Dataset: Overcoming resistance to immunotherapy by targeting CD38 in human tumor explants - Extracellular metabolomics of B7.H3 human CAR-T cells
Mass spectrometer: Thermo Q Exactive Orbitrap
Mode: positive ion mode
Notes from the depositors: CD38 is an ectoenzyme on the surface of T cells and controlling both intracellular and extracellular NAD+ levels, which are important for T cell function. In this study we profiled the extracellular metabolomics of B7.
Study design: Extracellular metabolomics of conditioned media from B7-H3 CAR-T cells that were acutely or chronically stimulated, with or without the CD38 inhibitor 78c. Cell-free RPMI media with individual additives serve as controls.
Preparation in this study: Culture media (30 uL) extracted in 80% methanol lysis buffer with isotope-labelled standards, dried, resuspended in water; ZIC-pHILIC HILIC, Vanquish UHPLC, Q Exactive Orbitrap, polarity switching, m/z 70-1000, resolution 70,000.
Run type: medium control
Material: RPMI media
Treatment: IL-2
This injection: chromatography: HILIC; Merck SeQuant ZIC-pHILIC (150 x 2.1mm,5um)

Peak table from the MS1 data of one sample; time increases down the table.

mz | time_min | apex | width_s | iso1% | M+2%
719.561 | 1.70 | 1.4e6 | 12 | 46 | -
480.316 | 1.70 | 1.3e6 | 10 | 22 | -
758.569 | 1.70 | 1.2e6 | 13 | 42 | -
486.347 | 1.70 | 1.2e6 | 14 | 31 | -
812.615 | 1.70 | 1.0e6 | 15 | 46 | -
405.321 | 1.70 | 9.8e5 | 14 | 23 | -
455.335 | 1.70 | 8.1e5 | 14 | 26 | -
369.352 | 1.70 | 7.9e5 | 15 | 37 | 82
223.064 | 1.70 | 6.9e5 | 15 | - | -
614.572 | 1.70 | 6.7e5 | 15 | 40 | -
566.303 | 1.70 | 6.4e5 | 12 | - | -
729.591 | 1.70 | 5.6e5 | 14 | 34 | -
389.112 | 1.70 | 5.4e5 | 15 | 30 | -
341.305 | 1.70 | 5.4e5 | 15 | 29 | -
732.554 | 1.70 | 5.4e5 | 12 | 69 | -
811.668 | 1.70 | 5.0e5 | 17 | 60 | -
485.271 | 1.70 | 4.1e5 | 20 | 32 | -
420.332 | 1.70 | 4.1e5 | 12 | - | -
451.289 | 1.70 | 4.1e5 | 17 | - | -
818.577 | 1.70 | 3.8e5 | 10 | - | -
734.570 | 1.70 | 3.7e5 | 10 | - | -
433.353 | 1.70 | 3.5e5 | 12 | - | -
790.545 | 1.70 | 3.5e5 | 10 | - | -
399.251 | 1.70 | 3.4e5 | 14 | - | -
413.307 | 1.70 | 3.3e5 | 10 | - | -
746.570 | 1.70 | 3.2e5 | 20 | - | -
792.590 | 1.70 | 3.2e5 | 12 | 60 | -
79.400 | 1.70 | 3.2e5 | 10 | - | -
438.380 | 1.70 | 3.1e5 | 20 | - | -
479.320 | 1.70 | 3.0e5 | 13 | - | -
833.589 | 1.70 | 2.9e5 | 13 | - | -
679.566 | 1.70 | 2.8e5 | 9 | - | -
675.543 | 1.70 | 2.7e5 | 13 | - | -
403.248 | 1.70 | 2.5e5 | 17 | - | -
380.337 | 1.70 | 2.5e5 | 14 | - | -
79.399 | 1.70 | 2.5e5 | 9 | - | -
482.406 | 1.70 | 2.5e5 | 14 | - | -
424.364 | 1.70 | 2.4e5 | 14 | - | -
703.575 | 1.72 | 2.8e6 | 15 | 51 | 17
685.577 | 1.72 | 2.4e6 | 12 | - | -
452.285 | 1.72 | 1.7e6 | 14 | 30 | -
427.303 | 1.72 | 1.4e6 | 18 | 27 | -
355.284 | 1.72 | 1.4e6 | 14 | 22 | -
691.529 | 1.72 | 1.2e6 | 12 | 38 | -
313.274 | 1.72 | 1.1e6 | 16 | - | -
343.154 | 1.72 | 1.1e6 | 14 | 27 | -
798.534 | 1.72 | 1.0e6 | 10 | 48 | -
390.322 | 1.72 | 9.5e5 | 14 | 25 | -
784.585 | 1.72 | 9.2e5 | 14 | - | -
701.559 | 1.72 | 8.9e5 | 14 | 38 | -
373.295 | 1.72 | 6.5e5 | 13 | - | -
297.082 | 1.72 | 5.8e5 | 14 | - | -
813.684 | 1.72 | 5.4e5 | 17 | 55 | -
586.541 | 1.72 | 5.3e5 | 13 | 44 | -
785.652 | 1.72 | 4.6e5 | 14 | 51 | 29
584.243 | 1.72 | 3.9e5 | 20 | - | -
774.600 | 1.72 | 3.7e5 | 12 | 49 | -
357.147 | 1.72 | 3.4e5 | 13 | - | -
731.606 | 1.72 | 3.4e5 | 17 | 64 | -
394.353 | 1.72 | 3.3e5 | 18 | - | -
76.285 | 1.72 | 2.9e5 | 9 | - | -
689.558 | 1.72 | 2.6e5 | 10 | - | -
735.535 | 1.72 | 2.4e5 | 10 | - | -
407.279 | 1.72 | 2.4e5 | 16 | - | -
770.501 | 1.74 | 1.9e6 | 10 | 48 | 13
434.245 | 1.74 | 1.5e6 | 14 | - | -
397.201 | 1.74 | 1.2e6 | 15 | 34 | -
418.220 | 1.74 | 6.0e5 | 14 | - | -
331.284 | 1.74 | 6.0e5 | 17 | - | -
535.217 | 1.74 | 5.7e5 | 17 | - | -
395.277 | 1.74 | 4.9e5 | 18 | - | -
769.505 | 1.74 | 4.6e5 | 13 | - | -
459.238 | 1.74 | 2.9e5 | 13 | - | -
690.533 | 1.74 | 2.9e5 | 9 | - | -
346.267 | 1.74 | 2.6e5 | 12 | - | -
415.174 | 1.74 | 2.3e5 | 12 | - | -
295.118 | 1.76 | 9.7e5 | 16 | - | -
360.181 | 1.76 | 6.6e5 | 16 | - | -
98.071 | 1.76 | 5.6e5 | 13 | - | -
415.189 | 1.76 | 4.2e5 | 13 | - | -
299.258 | 1.76 | 3.3e5 | 15 | - | -
797.537 | 1.76 | 3.1e5 | 7 | - | -
753.475 | 1.76 | 2.5e5 | 6 | - | -
585.318 | 1.76 | 2.3e5 | 12 | - | -
367.246 | 1.77 | 1.0e6 | 14 | 18 | -
473.265 | 1.77 | 6.5e5 | 15 | 32 | -
487.281 | 1.77 | 5.9e5 | 6 | - | -
135.081 | 1.79 | 2.6e6 | 15 | 10 | -
536.213 | 1.79 | 2.1e6 | 15 | 31 | -
387.193 | 1.79 | 2.0e6 | 15 | 19 | -
362.290 | 1.79 | 1.6e6 | 15 | 20 | -
275.113 | 1.79 | 1.4e6 | 14 | - | -
329.005 | 1.79 | 1.2e6 | 13 | - | -
327.008 | 1.79 | 1.2e6 | 13 | - | -
453.168 | 1.79 | 1.2e6 | 14 | 24 | -
484.191 | 1.79 | 1.2e6 | 12 | 34 | -
345.264 | 1.79 | 1.2e6 | 15 | - | -
327.232 | 1.79 | 1.2e6 | 14 | 34 | -
378.264 | 1.79 | 1.0e6 | 14 | 25 | -
380.280 | 1.79 | 8.0e5 | 13 | 23 | -
383.219 | 1.79 | 7.6e5 | 15 | - | -
457.239 | 1.79 | 7.6e5 | 18 | - | -
345.242 | 1.79 | 6.8e5 | 14 | - | -
243.183 | 1.79 | 6.3e5 | 16 | - | -
301.216 | 1.79 | 5.4e5 | 13 | - | -
321.242 | 1.79 | 5.3e5 | 13 | - | -
596.365 | 1.79 | 4.9e5 | 12 | 57 | -
304.175 | 1.79 | 4.6e5 | 13 | - | -
331.002 | 1.79 | 4.5e5 | 13 | - | -
86.097 | 1.79 | 4.3e5 | 22 | - | -
330.264 | 1.79 | 4.2e5 | 10 | - | -
404.301 | 1.79 | 4.0e5 | 14 | - | -
279.232 | 1.79 | 4.0e5 | 14 | - | -
353.267 | 1.79 | 3.5e5 | 20 | - | -
404.219 | 1.79 | 3.4e5 | 10 | - | -
369.263 | 1.79 | 3.4e5 | 14 | - | -
440.213 | 1.79 | 3.3e5 | 13 | - | -
133.065 | 1.79 | 3.3e5 | 14 | - | -
329.269 | 1.79 | 3.2e5 | 13 | - | -
341.232 | 1.79 | 3.2e5 | 12 | - | -
359.165 | 1.79 | 3.0e5 | 9 | - | -
519.279 | 1.79 | 2.8e5 | 10 | - | -
179.126 | 1.79 | 2.7e5 | 52 | - | -
117.070 | 1.79 | 2.7e5 | 14 | - | -
251.000 | 1.79 | 2.3e5 | 9 | - | -
460.270 | 1.81 | 1.6e6 | 16 | - | -
105.034 | 1.81 | 1.4e6 | 14 | - | -
458.234 | 1.81 | 1.3e6 | 15 | - | -
441.208 | 1.81 | 1.2e6 | 16 | 31 | -
343.227 | 1.81 | 9.9e5 | 14 | 34 | -
303.232 | 1.81 | 6.8e5 | 13 | - | -
325.216 | 1.81 | 6.6e5 | 14 | - | -
107.086 | 1.81 | 6.3e5 | 15 | - | -
297.242 | 1.81 | 6.2e5 | 14 | - | -
385.235 | 1.81 | 5.7e5 | 14 | - | -
519.186 | 1.81 | 5.6e5 | 17 | 35 | -
361.237 | 1.81 | 5.5e5 | 12 | - | -
354.264 | 1.81 | 4.5e5 | 10 | - | -
341.211 | 1.81 | 3.9e5 | 12 | - | -
271.227 | 1.81 | 3.7e5 | 14 | - | -
454.294 | 1.81 | 3.6e5 | 13 | - | -
431.161 | 1.81 | 3.4e5 | 9 | - | -
356.278 | 1.81 | 3.2e5 | 12 | - | -
379.212 | 1.81 | 2.4e5 | 8 | - | -
466.299 | 1.81 | 2.4e5 | 6 | - | -
170.118 | 1.81 | 2.4e5 | 9 | - | -
359.221 | 1.83 | 7.1e5 | 13 | 32 | -
319.227 | 1.83 | 7.1e5 | 13 | - | -
171.138 | 1.83 | 5.8e5 | 10 | - | -
500.278 | 1.83 | 4.8e5 | 12 | - | -
483.251 | 1.83 | 4.6e5 | 13 | - | -
293.196 | 1.83 | 3.8e5 | 8 | - | -
220.170 | 1.83 | 3.2e5 | 13 | - | -
622.401 | 1.83 | 2.9e5 | 8 | - | -
98.984 | 1.83 | 2.7e5 | 10 | - | -
383.094 | 1.83 | 2.6e5 | 8 | - | -
550.388 | 1.83 | 2.5e5 | 10 | - | -
435.248 | 1.83 | 2.4e5 | 13 | - | -
184.073 | 1.83 | 2.4e5 | 18 | - | -
355.063 | 1.83 | 2.3e5 | 7 | - | -
476.278 | 1.85 | 6.2e5 | 13 | - | -
337.236 | 1.85 | 5.9e5 | 10 | - | -
159.065 | 1.85 | 4.7e5 | 14 | - | -
235.165 | 1.85 | 4.0e5 | 8 | - | -
317.211 | 1.85 | 3.5e5 | 10 | - | -
401.230 | 1.85 | 3.2e5 | 8 | - | -
105.070 | 1.85 | 3.0e5 | 14 | - | -
394.260 | 1.85 | 3.0e5 | 10 | - | -
211.169 | 1.85 | 2.5e5 | 8 | - | -
162.076 | 1.87 | 2.2e6 | 10 | - | -
316.212 | 1.87 | 1.4e6 | 10 | - | -
351.180 | 1.87 | 1.2e6 | 10 | - | -
568.340 | 1.87 | 8.9e5 | 14 | 38 | -
459.251 | 1.87 | 7.5e5 | 14 | - | -
518.276 | 1.87 | 7.0e5 | 14 | - | -
238.180 | 1.87 | 6.8e5 | 9 | - | -
546.356 | 1.87 | 5.8e5 | 15 | - | -
461.273 | 1.87 | 5.8e5 | 16 | - | -
320.170 | 1.87 | 5.6e5 | 8 | - | -
147.040 | 1.87 | 4.4e5 | 8 | - | -
267.195 | 1.87 | 3.6e5 | 13 | - | -
279.180 | 1.87 | 3.5e5 | 7 | - | -
364.197 | 1.87 | 3.4e5 | 7 | - | -
396.201 | 1.87 | 3.2e5 | 9 | - | -
183.078 | 1.87 | 3.2e5 | 5 | - | -
299.222 | 1.87 | 3.1e5 | 13 | - | -
502.280 | 1.87 | 2.9e5 | 14 | - | -
254.175 | 1.87 | 2.8e5 | 9 | - | -
195.138 | 1.87 | 2.8e5 | 6 | - | -
253.216 | 1.87 | 2.7e5 | 12 | - | -
131.086 | 1.87 | 2.5e5 | 7 | - | -
169.122 | 1.87 | 2.4e5 | 8 | - | -
449.303 | 1.87 | 2.3e5 | 6 | - | -
192.138 | 1.89 | 2.5e6 | 8 | - | -
239.128 | 1.89 | 1.3e6 | 8 | - | -
191.164 | 1.89 | 1.2e6 | 7 | - | -
353.230 | 1.89 | 1.2e6 | 7 | - | -
544.341 | 1.89 | 6.6e5 | 12 | - | -
276.196 | 1.89 | 6.0e5 | 10 | - | -
167.107 | 1.89 | 5.3e5 | 5 | - | -
